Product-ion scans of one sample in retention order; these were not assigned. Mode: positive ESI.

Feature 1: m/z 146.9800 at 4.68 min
Peak m/z,int
124.015,229
123.964,999
122.019,84
119.086,56
105.954,55
64.928,225

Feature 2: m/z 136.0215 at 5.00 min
Peak m/z,int
136.021,999
134.079,13
121.089,27
117.958,13
111.968,24
107.085,26
107.048,19
93.070,26
88.953,13
81.070,12
70.942,19
69.024,12

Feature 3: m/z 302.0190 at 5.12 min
Peak m/z,int
302.019,124
256.882,74
243.008,55
174.009,46
150.993,49
132.946,57
130.966,47
125.961,48
116.951,73
112.099,999
99.092,42
90.948,159
84.960,43
72.937,131
70.065,225

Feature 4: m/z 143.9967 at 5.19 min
Peak m/z,int
122.019,712
121.966,999
120.981,66
120.965,90
120.024,205
103.955,79
102.970,138
97.008,128
88.023,112
84.960,474
79.018,115
62.929,168
60.958,66

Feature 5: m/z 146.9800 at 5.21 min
Peak m/z,int
124.015,154
123.964,999
105.954,70
64.928,196

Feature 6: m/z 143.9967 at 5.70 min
Peak m/z,int
122.019,729
121.966,999
120.981,65
120.965,107
120.024,225
103.956,106
102.970,124
97.008,144
88.023,270
84.960,562
79.018,407
62.930,188
60.958,77
56.965,65

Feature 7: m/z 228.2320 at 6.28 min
Peak m/z,int
228.232,999
132.085,63
87.894,64
53.020,48

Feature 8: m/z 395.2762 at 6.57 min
Peak m/z,int
395.277,999
392.020,52
124.876,46

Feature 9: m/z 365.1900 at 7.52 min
Peak m/z,int
319.156,886
301.146,999
299.130,358
297.113,70
283.136,102
281.120,330
279.104,226
72.937,46

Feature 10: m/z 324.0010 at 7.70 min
Peak m/z,int
324.001,217
282.997,93
264.988,999
251.979,66
239.007,162
238.001,157
212.969,85
212.022,54
198.954,200
196.998,206
196.939,53
195.967,52
181.951,79
158.959,162
112.930,53
107.058,49
89.886,47
85.879,47

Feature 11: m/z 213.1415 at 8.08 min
Peak m/z,int
213.142,115
172.956,41
167.951,70
149.940,999
148.943,55
131.930,340
90.903,128
88.076,52

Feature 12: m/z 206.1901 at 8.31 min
Peak m/z,int
206.190,999
184.001,56
165.991,25
133.974,184
131.974,44
116.053,26
115.964,502
114.965,36
113.964,102
80.948,35

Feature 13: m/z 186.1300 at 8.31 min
Peak m/z,int
186.128,999
161.890,17
145.980,22
122.964,83
121.968,21
88.022,111

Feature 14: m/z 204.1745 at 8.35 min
Peak m/z,int
204.175,704
154.990,78
131.974,459
113.964,999
112.967,48
72.937,79

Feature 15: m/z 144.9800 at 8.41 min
Peak m/z,int
121.966,999
103.955,100
62.929,210

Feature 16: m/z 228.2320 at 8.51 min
Peak m/z,int
228.232,999
211.126,99
152.018,73
102.949,70
63.950,62
59.937,62

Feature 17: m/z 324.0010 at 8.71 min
Peak m/z,int
324.001,131
289.186,71
264.988,999
251.979,114
212.969,137
198.954,268
196.998,135
196.979,77
181.951,78
128.971,66
107.058,75
80.948,150
59.947,55

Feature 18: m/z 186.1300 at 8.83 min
Peak m/z,int
186.128,999
182.936,19
158.197,19
122.964,122
121.966,79
120.965,22
95.897,17
88.022,141
83.086,20
61.906,15
59.027,16
57.954,16

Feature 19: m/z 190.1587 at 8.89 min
Peak m/z,int
190.159,999
149.023,478
81.163,41
59.611,33

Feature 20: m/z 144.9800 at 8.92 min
Peak m/z,int
121.966,999
103.955,103
62.929,187

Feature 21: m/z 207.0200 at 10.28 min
Peak m/z,int
184.002,106
165.991,91
133.974,456
116.971,56
115.964,999

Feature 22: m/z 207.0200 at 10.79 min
Peak m/z,int
184.002,122
165.991,73
133.974,396
115.964,999

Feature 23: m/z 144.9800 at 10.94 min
Peak m/z,int
121.966,999
120.965,72
103.955,102
62.929,183

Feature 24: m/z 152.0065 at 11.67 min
Peak m/z,int
133.974,76
117.959,62
115.964,302
100.014,116
97.009,961
88.004,999
78.999,55
62.998,43

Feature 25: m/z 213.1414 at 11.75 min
Peak m/z,int
213.142,999
197.110,99
195.131,254
179.100,78
170.190,39
167.951,37
149.940,796
145.043,398
131.930,323
131.027,66
129.048,342
90.903,89
88.076,33

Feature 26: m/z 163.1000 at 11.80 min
Peak m/z,int
163.097,947
147.091,54
140.991,103
140.973,41
139.977,43
131.974,495
121.966,72
113.964,999
90.948,157
72.937,356

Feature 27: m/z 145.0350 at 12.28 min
Peak m/z,int
122.019,999
121.966,248
97.008,99
84.960,109
62.929,50

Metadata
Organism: Rattus norvegicus
MS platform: Q Exactive
Study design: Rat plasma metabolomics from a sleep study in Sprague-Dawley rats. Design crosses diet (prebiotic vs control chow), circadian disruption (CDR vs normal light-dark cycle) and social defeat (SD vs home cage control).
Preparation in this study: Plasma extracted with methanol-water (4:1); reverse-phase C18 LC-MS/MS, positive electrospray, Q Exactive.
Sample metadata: extract: methanol-water (4:1); material: blood plasma; light cycle: circadian disruption; strain: Sprague-Dawley; time: day 60; treatment: control diet; method: C18 reverse phase, positive mode, Q Exactive; latitude and longitude as deposited: 40.10 N, 102.50 W
Project: ONR Primary - Rat - plasma
